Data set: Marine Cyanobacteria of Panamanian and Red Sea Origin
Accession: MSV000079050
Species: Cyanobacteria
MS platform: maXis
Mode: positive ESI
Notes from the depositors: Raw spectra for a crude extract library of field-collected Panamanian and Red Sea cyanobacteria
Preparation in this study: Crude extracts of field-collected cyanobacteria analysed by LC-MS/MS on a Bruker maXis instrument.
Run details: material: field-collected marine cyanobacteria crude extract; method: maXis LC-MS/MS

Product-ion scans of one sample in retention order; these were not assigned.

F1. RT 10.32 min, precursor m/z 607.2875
# m/e	norm. int.
105.075	2
147.126	2
326.168	2
431.185	3
434.256	3
445.203	2
447.215	3
448.226	3
459.220	2
460.220	3
461.233	5
462.242	4
505.220	3
506.226	2
507.272	5
517.257	2
519.235	3
520.246	5
533.255	29
534.258	14
535.267	18
536.273	4
549.235	3
550.256	5
562.253	3
579.313	2
605.436	2
607.291	100

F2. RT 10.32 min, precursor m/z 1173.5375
# m/e	norm. int.
135.080	3
194.780	3
533.264	3
534.267	4
534.745	2
535.271	100
536.273	41
537.275	9
550.249	3
580.267	3
599.165	2
635.358	5
637.306	10
638.305	8
639.279	59
640.286	31
640.374	3
641.282	8
642.290	2
738.463	2
855.956	3
1171.554	2
1173.544	3

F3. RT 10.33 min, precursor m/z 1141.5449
# m/e	norm. int.
121.960	3
132.055	3
155.068	4
533.258	4
534.264	3
535.269	100
535.684	4
535.813	2
536.272	42
537.276	9
603.321	3
606.277	3
607.291	54
608.294	19
609.284	10
610.272	4
611.367	2
612.382	2
623.288	2
639.266	3

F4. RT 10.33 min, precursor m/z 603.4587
# m/e	norm. int.
161.099	8
177.131	5
313.270	18
319.152	8
344.253	7
431.195	5
447.215	16
448.214	5
459.217	7
460.228	12
473.231	5
492.296	7
505.218	11
506.230	6
506.244	6
507.249	6
517.251	10
519.237	5
520.239	6
533.253	100
534.251	9
535.270	51
535.350	5
536.272	8
578.255	7
587.477	6
601.411	16
601.470	6

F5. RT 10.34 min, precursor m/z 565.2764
# m/e	norm. int.
260.133	5
265.253	4
283.256	3
375.251	4
397.654	5
433.242	12
447.214	8
449.200	5
449.231	7
455.222	7
460.223	13
461.230	6
463.262	5
477.210	5
477.273	4
478.219	5
491.409	5
492.256	8
494.337	6
521.050	4
522.259	10
533.252	28
534.255	13
537.283	7
547.266	4
550.255	4
562.388	4
565.283	100

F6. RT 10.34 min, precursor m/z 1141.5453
# m/e	norm. int.
345.276	2
413.118	2
533.253	2
535.271	100
536.272	35
537.276	11
538.261	2
603.251	2
606.276	2
607.292	57
608.292	32
609.277	8
610.262	2
611.316	1
611.367	3
639.271	2

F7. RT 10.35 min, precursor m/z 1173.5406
# m/e	norm. int.
233.173	4
313.267	4
534.257	8
535.269	100
536.275	46
537.274	10
538.292	5
549.241	3
578.277	4
591.254	3
600.179	2
605.258	3
607.241	4
637.302	27
638.300	16
638.397	2
639.277	29
640.284	15
641.271	2
641.281	4
641.301	6
669.419	4

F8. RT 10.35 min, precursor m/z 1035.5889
# m/e	norm. int.
203.149	4
535.271	100
535.381	4
536.273	43
537.272	12
538.284	4
557.263	3

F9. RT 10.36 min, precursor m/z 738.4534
# m/e	norm. int.
109.046	1
124.090	1
137.094	1
138.105	1
163.112	1
175.087	1
183.176	1
215.144	1
319.848	1
373.272	1
377.315	1
397.326	1
403.319	1
495.385	1
497.345	1
513.337	1
525.329	1
559.436	1
679.474	1
706.433	1
707.433	1
708.451	6
709.452	3
709.518	1
710.448	1
711.537	3
712.537	1
738.458	100

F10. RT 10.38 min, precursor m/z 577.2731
# m/e	norm. int.
91.051	25
109.101	19
242.122	25
277.091	25
435.204	54
449.240	38
450.242	25
451.200	27
463.216	30
476.216	32
477.235	21
479.238	27
489.434	24
492.250	51
493.254	28
503.246	45
509.241	26
522.267	28
535.229	31
537.288	43
538.258	23
549.247	46
550.253	48
552.282	25
553.281	47
574.445	36
575.442	44
577.277	100

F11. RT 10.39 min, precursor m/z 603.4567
# m/e	norm. int.
160.151	11
176.120	10
184.070	12
257.188	12
313.268	19
325.201	13
339.218	15
431.183	21
441.326	10
447.217	24
461.229	23
462.258	10
473.237	13
487.245	11
501.227	14
504.206	12
506.233	10
507.262	15
519.235	18
525.277	17
532.248	12
533.253	100
534.257	26
535.269	82
536.272	24
578.242	11
601.411	15
601.487	13

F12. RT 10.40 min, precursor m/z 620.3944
# m/e	norm. int.
137.097	24
180.081	13
183.118	10
230.094	12
234.112	12
279.156	12
421.189	11
423.261	11
428.724	11
454.280	11
463.215	11
474.239	15
475.220	19
477.238	21
478.233	25
492.247	11
492.295	11
503.240	13
533.256	22
535.236	14
548.238	32
548.288	14
549.240	34
550.257	100
551.263	29
605.288	12
617.415	17
617.798	11

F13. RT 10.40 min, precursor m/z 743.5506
# m/e	norm. int.
139.078	1
184.070	1
231.136	1
490.325	1
585.450	1
709.440	1
711.439	1
711.538	8
712.441	1
712.539	3
739.463	13
740.460	11
741.463	5
741.547	100
743.552	14

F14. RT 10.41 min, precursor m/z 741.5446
# m/e	norm. int.
163.149	1
195.137	1
217.164	1
235.128	1
313.265	1
373.274	1
389.263	1
513.345	1
561.446	1
679.480	1
680.480	1
706.429	1
707.417	1
708.451	3
709.451	3
709.519	1
710.459	1
710.529	1
711.539	8
711.724	1
712.538	6
713.543	3
738.459	31
738.574	1
739.463	21
739.631	1
739.864	1
741.549	100

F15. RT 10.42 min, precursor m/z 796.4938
# m/e	norm. int.
184.074	19
185.077	6
236.142	4
313.271	14
314.277	7
411.233	3
451.310	4
453.234	5
567.372	5
585.439	4
587.460	6
603.480	7
604.458	3
714.159	5
741.593	5
765.524	4
766.487	5
782.561	6
792.581	8
793.548	6
794.400	4
794.499	5
794.558	10
794.608	10
796.497	100

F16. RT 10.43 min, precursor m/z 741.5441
# m/e	norm. int.
116.078	1
137.095	2
175.071	1
181.100	1
184.079	1
198.128	1
259.208	1
291.040	1
293.251	1
301.210	1
369.226	1
373.272	1
373.683	1
388.238	1
542.274	1
585.348	1
606.289	1
708.440	1
709.459	2
709.521	1
711.539	10
712.547	4
713.561	1
714.500	2
738.452	14
739.369	2
739.462	11
741.548	100

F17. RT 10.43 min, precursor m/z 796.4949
# m/e	norm. int.
101.061	2
118.129	2
131.085	2
134.097	2
135.082	3
184.074	5
206.096	3
224.145	2
290.179	2
313.270	5
314.272	3
423.278	2
499.324	2
598.295	2
603.465	2
677.500	2
681.452	2
764.476	2
764.544	4
765.566	2
766.486	4
767.492	3
768.495	2
769.481	2
793.446	2
793.581	2
794.417	2
796.501	100

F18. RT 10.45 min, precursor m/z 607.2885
# m/e	norm. int.
109.079	8
135.117	8
137.133	6
155.087	6
257.250	6
265.159	8
275.190	6
313.272	6
314.261	8
314.287	6
363.345	10
380.395	10
419.273	6
434.221	12
447.218	9
460.234	12
461.240	10
506.215	11
532.268	7
533.255	31
534.259	15
535.259	8
536.266	17
587.462	16
588.476	9
604.340	7
605.417	15
607.291	100

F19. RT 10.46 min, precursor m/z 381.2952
# m/e	norm. int.
105.071	71
120.079	17
122.097	34
178.924	21
284.295	19
338.341	14
363.296	23
379.342	15
381.297	100

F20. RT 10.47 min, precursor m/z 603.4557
# m/e	norm. int.
189.133	9
243.173	9
313.271	31
319.180	13
327.198	9
353.269	9
372.224	11
412.722	12
433.215	8
434.216	14
435.197	14
447.223	12
461.210	14
461.242	18
462.241	8
476.256	12
491.243	14
521.206	11
533.251	100
534.253	26
535.269	37
536.264	10
589.571	11
600.447	11
600.498	9
601.225	9
601.400	12
601.472	9

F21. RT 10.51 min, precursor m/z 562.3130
# m/e	norm. int.
405.206	7
420.229	78
421.235	22
434.246	5
452.218	4
461.232	7
463.174	9
464.219	7
475.247	13
477.189	11
477.262	13
478.237	7
488.218	10
492.213	24
493.258	36
494.259	9
503.243	100
504.245	26
505.222	11
506.228	7
519.234	4
521.253	78
522.256	18
537.248	51
538.250	14
547.230	8
550.222	6
562.317	12

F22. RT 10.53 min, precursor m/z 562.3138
# m/e	norm. int.
405.206	9
420.230	71
421.231	20
434.244	7
448.225	10
452.219	10
461.229	10
462.241	8
463.180	9
475.247	19
477.193	7
477.264	20
478.237	10
479.235	9
488.220	9
492.212	24
493.258	45
494.258	7
503.243	100
504.245	26
505.224	13
506.231	8
521.254	85
522.256	23
537.250	55
538.251	15
547.229	10
562.317	44

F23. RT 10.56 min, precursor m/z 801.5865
# m/e	norm. int.
117.064	4
177.101	6
184.076	7
215.185	3
283.168	3
312.036	4
313.278	10
314.281	5
329.166	7
331.182	4
497.305	8
511.265	4
512.352	4
549.261	4
587.222	4
601.449	4
619.456	7
638.477	4
719.410	4
748.520	4
769.569	5
770.585	5
797.514	9
798.522	4
798.542	4
799.497	9
799.592	100
801.598	20

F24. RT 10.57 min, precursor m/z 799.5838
# m/e	norm. int.
123.117	5
133.103	6
137.131	5
137.161	4
184.072	21
185.074	6
193.121	5
203.148	4
204.179	4
286.123	4
289.186	7
313.273	22
314.277	7
363.223	5
386.212	4
388.259	4
497.309	14
547.252	5
602.451	5
619.458	5
636.461	4
766.483	6
769.572	4
785.465	4
796.498	9
796.669	4
797.501	18
799.590	100

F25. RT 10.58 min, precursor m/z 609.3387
# m/e	norm. int.
107.092	8
157.104	8
219.100	8
230.140	8
249.286	10
295.095	6
295.231	5
309.187	7
314.270	7
319.234	8
419.281	6
421.239	7
436.268	12
522.309	7
523.297	7
531.257	6
536.738	7
553.275	7
566.220	8
580.307	9
581.314	12
582.305	12
589.490	8
591.282	9
606.505	6
607.291	12
607.437	10
609.343	100

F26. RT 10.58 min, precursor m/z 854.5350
# m/e	norm. int.
184.076	7
190.134	7
220.969	6
223.118	5
311.293	5
415.089	7
428.148	7
498.324	5
533.252	10
535.244	5
538.258	7
583.266	5
672.440	5
851.537	11
851.581	8
851.647	5
852.540	7
854.537	100

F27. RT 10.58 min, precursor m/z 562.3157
# m/e	norm. int.
164.132	36
189.135	38
191.137	41
289.142	39
353.013	35
399.250	35
420.230	89
428.247	35
449.234	41
461.232	44
463.170	33
477.233	50
490.249	54
492.214	49
493.264	45
503.243	100
506.230	36
519.237	35
521.249	41
535.301	33
537.252	47
547.338	34
559.381	54
559.412	53
559.466	38
560.389	34
560.479	43
562.311	73

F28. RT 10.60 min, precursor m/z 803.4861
# m/e	norm. int.
158.112	8
170.219	8
175.110	8
184.070	32
188.179	8
207.091	8
208.763	8
236.147	12
238.187	8
248.163	8
313.277	18
314.280	9
329.171	35
331.190	16
332.191	12
476.332	10
497.308	55
498.315	21
547.244	8
549.266	15
589.473	14
650.288	8
745.461	8
799.594	12
799.641	15
800.490	9
800.602	20
803.492	100

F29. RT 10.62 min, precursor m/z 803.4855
# m/e	norm. int.
125.096	7
137.089	5
177.124	7
184.073	13
211.156	5
216.986	6
221.124	6
234.189	5
297.298	5
313.276	18
314.281	6
329.170	17
331.187	7
497.308	43
498.310	24
547.256	6
551.285	6
569.332	5
585.445	5
588.476	5
699.540	5
715.442	5
750.582	8
799.579	8
800.599	11
801.469	7
801.594	5
803.491	100

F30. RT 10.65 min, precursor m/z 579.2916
# m/e	norm. int.
147.114	4
435.217	5
436.238	3
446.210	4
447.216	7
449.238	8
450.236	5
451.191	4
460.227	6
461.233	12
463.221	3
473.238	7
476.254	5
478.235	5
490.225	3
491.242	6
520.275	3
522.264	4
533.255	32
534.258	10
535.228	4
550.254	6
551.285	3
561.285	14
562.284	7
577.276	7
577.467	3
579.295	100
